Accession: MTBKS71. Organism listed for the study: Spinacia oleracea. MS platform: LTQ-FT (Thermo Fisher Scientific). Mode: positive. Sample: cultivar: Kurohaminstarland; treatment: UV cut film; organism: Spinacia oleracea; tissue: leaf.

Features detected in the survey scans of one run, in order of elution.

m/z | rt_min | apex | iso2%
613.218 | 18.97 | 1.0e4 | -
469.175 | 18.97 | 1.0e4 | -
1239.506 | 18.97 | 8.3e3 | -
1382.068 | 19.00 | 1.0e4 | -
818.412 | 19.00 | 8.5e3 | -
1029.664 | 19.00 | 8.1e3 | -
782.057 | 19.03 | 1.9e4 | -
1172.581 | 19.03 | 1.4e4 | -
1289.364 | 19.03 | 1.3e4 | -
810.889 | 19.06 | 1.1e4 | -
425.258 | 19.06 | 8.2e3 | -
394.883 | 19.09 | 9.7e3 | -
460.698 | 19.09 | 9.0e3 | -
266.233 | 19.12 | 8.1e3 | -
540.948 | 19.15 | 2.4e4 | -
614.857 | 19.15 | 2.3e4 | -
598.610 | 19.15 | 2.2e4 | -
308.001 | 19.15 | 8.4e3 | -
951.262 | 19.15 | 8.0e3 | -
382.030 | 19.15 | 7.9e3 | -
350.117 | 19.18 | 2.1e4 | -
789.762 | 19.18 | 1.8e4 | -
698.377 | 19.18 | 1.6e4 | -
598.895 | 19.18 | 8.5e3 | -
598.324 | 19.21 | 3.0e4 | -
697.876 | 19.21 | 2.8e4 | -
743.369 | 19.21 | 2.2e4 | -
837.450 | 19.21 | 1.4e4 | -
539.596 | 19.21 | 1.3e4 | -
697.709 | 19.21 | 1.3e4 | -
179.868 | 19.21 | 1.0e4 | -
812.417 | 19.21 | 1.0e4 | -
539.611 | 19.21 | 8.6e3 | -
783.045 | 19.24 | 2.9e4 | -
691.085 | 19.24 | 2.5e4 | -
552.873 | 19.24 | 2.4e4 | -
691.058 | 19.24 | 2.3e4 | -
614.302 | 19.24 | 2.3e4 | -
359.738 | 19.24 | 2.1e4 | -
1105.703 | 19.24 | 2.1e4 | -
